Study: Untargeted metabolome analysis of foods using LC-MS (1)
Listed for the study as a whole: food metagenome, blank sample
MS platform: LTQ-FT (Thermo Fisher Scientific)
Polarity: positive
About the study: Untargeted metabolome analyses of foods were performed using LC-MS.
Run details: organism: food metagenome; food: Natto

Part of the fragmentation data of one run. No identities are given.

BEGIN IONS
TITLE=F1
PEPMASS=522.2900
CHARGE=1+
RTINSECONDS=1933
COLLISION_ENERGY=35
242.1635 11
243.0708 2
260.2568 100
294.2144 3
330.2418 3
331.0927 5
339.1380 3
348.1956 9
357.3135 5
359.0089 16
375.1754 8
376.1988 16
394.3609 3
414.1332 42
414.8113 15
415.4135 3
468.2401 2
486.1984 5
487.4203 4
504.3052 94
505.4056 21
512.2685 3
513.1456 7
513.8865 2
END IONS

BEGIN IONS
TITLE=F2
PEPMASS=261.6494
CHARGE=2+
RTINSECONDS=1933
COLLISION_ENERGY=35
119.9653 27
129.0518 5
132.0795 8
147.0325 3
242.1208 5
243.1451 3
244.1314 6
252.8082 11
348.2578 3
375.3083 100
376.2533 5
409.3118 6
END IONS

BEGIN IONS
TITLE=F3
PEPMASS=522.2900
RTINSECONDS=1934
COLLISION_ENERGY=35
225.0828 2
242.1166 13
243.1624 4
260.2859 100
262.8910 3
330.2830 2
331.1022 5
339.1331 6
348.2562 10
357.3552 5
358.4015 2
359.0957 14
375.2552 4
376.2275 14
394.2673 3
464.9528 2
486.4489 7
487.4155 2
504.3320 79
505.2688 19
510.3557 3
512.6561 7
513.5728 6
END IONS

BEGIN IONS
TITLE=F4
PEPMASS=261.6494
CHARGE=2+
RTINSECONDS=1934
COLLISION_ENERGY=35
119.9723 32
129.0253 3
132.0139 7
147.0722 4
242.1684 6
243.1424 4
244.1269 6
252.7776 8
348.2892 2
375.2839 100
376.3708 5
394.3748 2
409.2527 5
END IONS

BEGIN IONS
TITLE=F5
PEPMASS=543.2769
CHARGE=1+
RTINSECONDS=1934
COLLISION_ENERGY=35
216.0817 4
245.1072 100
246.1977 15
299.2264 20
300.1061 3
313.2028 4
315.2503 3
333.2725 3
358.2545 3
398.2250 3
412.2635 3
413.2241 2
426.2665 10
430.3103 16
431.2828 3
444.3710 2
525.3790 9
526.3948 7
534.6903 3
END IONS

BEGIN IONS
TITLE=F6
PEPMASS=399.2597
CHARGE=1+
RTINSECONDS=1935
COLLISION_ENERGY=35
156.0271 5
172.9751 5
182.9776 9
187.1554 20
188.0717 6
197.1769 6
200.0734 6
201.0686 11
203.2224 7
229.1501 19
234.7465 16
241.1989 5
253.1181 10
254.1875 8
257.2356 5
284.2509 5
285.1223 41
298.0161 18
300.2682 5
306.8586 15
310.1054 8
320.1664 9
326.1179 11
347.3827 7
348.3398 11
353.3017 16
358.2078 8
364.4365 9
365.8582 22
372.2210 25
378.2081 5
382.2466 100
388.1967 38
391.1387 76
392.8099 17
393.6555 5
END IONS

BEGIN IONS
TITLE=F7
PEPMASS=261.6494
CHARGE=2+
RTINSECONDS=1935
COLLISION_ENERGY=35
120.0333 31
129.0766 4
132.0314 7
147.0800 4
242.2291 7
243.3092 4
244.1511 5
252.6199 9
253.3306 3
348.2966 2
375.2787 100
376.2443 6
394.2890 2
409.3201 5
END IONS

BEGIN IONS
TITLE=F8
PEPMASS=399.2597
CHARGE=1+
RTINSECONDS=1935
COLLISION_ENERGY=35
153.8464 5
183.2071 5
185.0287 5
187.0994 53
188.0854 23
207.8351 7
217.1334 7
226.2074 6
228.2108 4
231.2797 7
251.9348 4
253.1102 14
254.1438 9
259.2810 15
269.0504 6
272.2240 14
279.3392 5
285.1471 38
286.1691 12
289.1794 4
309.8038 4
320.0981 13
325.8461 14
337.1527 9
341.1258 13
342.8079 5
357.2686 6
364.3654 14
366.2336 7
375.9873 17
377.1645 5
382.4366 13
383.3246 26
388.1443 7
391.0165 100
392.0335 9
END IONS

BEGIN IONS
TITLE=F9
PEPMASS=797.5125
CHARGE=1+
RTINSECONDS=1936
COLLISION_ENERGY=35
319.3974 9
349.3550 8
465.3412 10
470.2087 11
478.3672 9
494.5009 14
499.4736 12
506.4797 11
530.4488 8
541.4559 8
554.3940 11
579.3912 8
598.3913 11
600.9895 9
617.2900 9
643.3584 14
650.0875 11
660.1717 8
667.2151 28
669.5341 10
670.3534 14
675.2764 13
675.9443 8
682.3516 21
692.6259 25
710.1837 11
715.5556 29
735.7749 19
739.4857 8
760.1381 8
763.4857 11
764.4713 12
779.5118 54
780.5854 100
781.5321 41
789.1879 12
END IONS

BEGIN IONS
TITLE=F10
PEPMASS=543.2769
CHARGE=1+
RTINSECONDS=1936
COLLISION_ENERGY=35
215.9933 6
245.1270 100
246.1364 14
299.1924 19
300.2802 3
313.1691 4
316.2742 3
333.2502 2
358.3077 6
412.3167 3
426.2885 12
427.3376 3
430.2755 16
431.2607 4
444.2833 3
525.3616 8
526.2883 7
527.2996 2
END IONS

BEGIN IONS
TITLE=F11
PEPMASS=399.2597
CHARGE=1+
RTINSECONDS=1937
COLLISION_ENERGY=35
153.9257 9
184.1986 12
187.1582 60
211.1220 9
215.0219 8
217.1017 17
222.7781 6
225.0048 27
229.2015 5
237.1781 7
253.2784 24
254.0738 8
269.1445 6
285.3481 22
287.2400 40
310.2640 6
321.8526 10
325.8336 17
329.4022 11
331.2245 6
333.3726 9
334.7071 18
342.3477 19
343.3330 29
343.9851 26
356.4193 20
357.1667 6
364.3057 12
366.3165 22
374.4009 7
376.3850 21
378.3678 27
382.4179 61
383.4601 10
390.8880 100
394.7951 30
END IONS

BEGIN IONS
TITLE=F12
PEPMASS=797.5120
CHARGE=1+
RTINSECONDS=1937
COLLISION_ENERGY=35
397.4069 10
398.2142 7
406.3544 18
420.1797 8
464.1754 7
482.4035 7
483.5902 7
497.4377 7
510.5064 11
516.2287 9
519.1420 7
531.0099 7
561.2177 20
577.7995 12
585.1089 12
599.4029 7
613.4273 7
622.6876 10
629.2608 13
634.5447 8
636.9318 11
667.0026 8
669.3789 12
673.8340 24
684.4800 7
690.0174 7
692.4423 17
699.8389 13
717.8889 7
726.9387 8
745.2968 16
749.7485 9
766.1788 15
779.4122 100
780.4150 63
781.5905 18
END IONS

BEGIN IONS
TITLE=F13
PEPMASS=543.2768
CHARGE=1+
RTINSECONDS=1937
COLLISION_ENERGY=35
216.0263 6
245.1287 100
246.1822 18
298.1737 3
299.2330 17
300.2214 4
313.2183 4
315.2473 3
333.1734 4
358.2828 4
398.0790 3
408.1639 3
409.3347 2
412.1369 4
426.2191 15
427.1551 3
430.2749 20
431.4397 5
444.2051 3
498.2524 2
508.2797 3
525.3170 8
526.3051 8
534.6876 3
END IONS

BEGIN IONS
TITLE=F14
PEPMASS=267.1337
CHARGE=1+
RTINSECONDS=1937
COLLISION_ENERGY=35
166.0685 69
221.1197 35
249.0791 100
END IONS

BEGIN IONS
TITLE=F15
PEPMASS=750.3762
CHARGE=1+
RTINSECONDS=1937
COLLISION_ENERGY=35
227.0941 3
244.2032 10
255.2591 2
261.2889 2
262.1197 5
283.2552 3
287.2192 10
326.3550 4
342.2153 8
359.2837 100
392.2473 8
410.3771 3
436.3007 3
439.3232 8
506.5132 2
524.1757 7
541.4340 22
549.2040 2
552.4458 22
569.3484 30
587.4394 36
636.5019 12
644.1116 2
657.8137 3
685.4073 4
690.6525 3
694.0253 3
698.6679 2
714.7391 2
715.4822 6
720.5738 6
730.5662 3
731.8441 6
732.5375 15
733.5032 5
741.6109 12
END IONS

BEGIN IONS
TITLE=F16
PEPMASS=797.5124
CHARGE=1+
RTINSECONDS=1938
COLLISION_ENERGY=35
343.3509 13
399.1661 59
406.3285 18
478.2925 16
560.3306 14
561.4288 15
568.9754 16
578.1666 33
592.1145 12
597.4437 13
613.7155 23
617.3079 12
647.2564 17
659.0956 24
659.7740 16
666.5266 11
675.1586 11
676.9655 32
685.7577 18
688.5043 14
690.8351 12
692.1801 24
716.5012 16
732.2712 24
738.4057 11
740.6127 26
749.9502 18
752.6087 13
753.4093 16
762.1087 28
763.2255 32
769.6950 11
779.4476 100
780.4354 48
788.4848 35
789.1382 16
END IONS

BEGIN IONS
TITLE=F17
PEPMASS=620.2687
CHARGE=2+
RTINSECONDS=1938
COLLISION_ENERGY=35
477.3102 6
480.3411 3
497.1588 3
525.7961 5
534.9157 100
545.7877 3
596.3443 5
601.3577 5
602.3159 4
603.0469 6
609.3062 2
611.5478 7
725.3571 2
743.3806 5
763.4081 7
856.4332 4
971.5317 2
989.6531 3
1068.4917 10
1069.5964 3
1090.5002 4
END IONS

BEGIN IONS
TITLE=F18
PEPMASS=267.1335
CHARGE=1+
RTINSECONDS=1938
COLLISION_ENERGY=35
165.9975 78
221.1642 34
249.0687 100
END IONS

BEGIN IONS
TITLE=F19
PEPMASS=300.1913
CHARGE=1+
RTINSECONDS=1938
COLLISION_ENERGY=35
115.9089 100
140.9268 10
157.0872 6
168.9842 37
184.9820 48
187.1234 5
211.1127 14
219.1059 2
229.1595 27
246.9876 7
249.1326 7
282.2776 8
290.7750 11
293.9247 2
END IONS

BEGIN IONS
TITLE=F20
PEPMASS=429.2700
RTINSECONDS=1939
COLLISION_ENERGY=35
185.0763 8
186.9743 8
203.0693 20
210.9599 6
245.2737 39
251.2325 5
263.0015 4
271.2464 5
272.3203 5
282.0695 4
283.1061 12
298.0320 9
299.7788 5
310.2572 7
316.2584 10
317.0519 6
318.3526 6
328.3146 6
335.9270 14
338.3819 4
340.2224 5
370.0828 8
372.8125 8
377.3263 11
383.3433 4
384.4019 4
385.4496 11
391.0692 21
397.2725 6
406.4488 5
410.3131 37
411.1999 35
413.2289 19
419.1315 35
419.9240 100
422.9654 6
END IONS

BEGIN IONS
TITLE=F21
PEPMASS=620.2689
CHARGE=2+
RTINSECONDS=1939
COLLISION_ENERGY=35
477.2944 8
480.1721 3
497.2281 3
525.9759 6
534.8336 100
535.4948 17
545.9167 8
596.3018 7
601.3727 7
602.5459 9
603.4168 2
609.4313 2
611.1198 7
611.8961 3
725.3120 3
743.4528 7
763.3902 9
856.3828 4
989.5010 4
1068.5107 12
1069.5717 2
1090.5280 4
END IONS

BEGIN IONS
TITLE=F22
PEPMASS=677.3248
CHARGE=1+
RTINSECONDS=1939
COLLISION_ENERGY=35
313.2073 2
459.2822 100
460.3318 2
513.2632 4
531.3472 15
659.3994 5
END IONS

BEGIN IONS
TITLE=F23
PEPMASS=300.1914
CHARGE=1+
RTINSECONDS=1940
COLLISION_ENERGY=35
115.9842 100
141.0306 21
156.0589 5
157.0238 4
166.1517 3
168.9125 96
184.9416 46
186.9353 3
199.0431 5
210.9681 12
219.2048 3
229.1076 73
247.1540 7
248.2686 2
249.1662 7
249.8054 5
253.8970 4
278.2231 5
282.2637 24
285.1276 3
290.9012 13
291.8857 2
END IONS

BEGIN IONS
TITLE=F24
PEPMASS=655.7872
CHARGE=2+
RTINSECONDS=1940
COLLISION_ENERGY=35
243.1552 9
438.2823 6
455.2581 5
477.2440 21
535.0007 37
541.8160 8
551.2587 16
567.6083 5
568.3520 10
572.6331 19
581.3256 32
582.0240 7
583.0357 13
592.0972 58
596.4278 7
602.5264 5
614.2585 20
637.5668 12
638.5358 24
647.0644 23
680.3182 14
697.4583 11
725.4118 8
743.3261 24
834.4609 39
835.5318 9
856.4374 13
857.4484 5
971.3186 6
1050.5256 8
1060.4756 17
1061.4556 5
1068.4958 100
1069.6261 34
1082.4758 6
1250.6309 5
END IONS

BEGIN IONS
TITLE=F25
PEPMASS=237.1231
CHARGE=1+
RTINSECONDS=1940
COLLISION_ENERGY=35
166.0738 100
190.9944 14
218.9570 12
END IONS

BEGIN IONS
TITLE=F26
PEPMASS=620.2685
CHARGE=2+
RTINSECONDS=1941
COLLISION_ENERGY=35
460.3410 2
477.2463 6
497.3045 3
525.8914 4
534.9484 100
545.8221 5
592.1635 3
596.4150 3
601.3166 3
602.6136 8
609.3328 2
611.2668 6
611.9139 3
743.3511 6
763.4677 7
856.4011 3
989.5219 3
1068.4695 11
1069.5491 2
1090.5820 3
END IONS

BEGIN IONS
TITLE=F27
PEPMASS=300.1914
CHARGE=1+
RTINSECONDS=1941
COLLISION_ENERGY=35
115.9942 72
132.0111 6
140.9721 21
156.9559 3
169.0173 100
184.9740 44
210.9355 12
229.1257 65
247.0269 3
253.2150 2
277.8085 2
282.1358 21
291.2107 15
END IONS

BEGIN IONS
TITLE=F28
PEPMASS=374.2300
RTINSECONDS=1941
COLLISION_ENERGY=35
128.9300 3
148.0444 5
199.0842 19
227.0090 100
229.1823 4
230.1622 3
242.0076 7
245.2378 2
261.1332 3
355.2495 3
356.2801 8
END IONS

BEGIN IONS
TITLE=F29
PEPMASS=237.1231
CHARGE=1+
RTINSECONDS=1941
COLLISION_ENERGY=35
165.9593 100
191.0486 17
218.9503 11
END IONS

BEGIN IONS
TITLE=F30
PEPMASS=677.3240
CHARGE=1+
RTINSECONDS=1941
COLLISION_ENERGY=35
313.1548 3
441.2148 2
459.2929 100
513.2541 4
531.3782 15
659.3309 5
END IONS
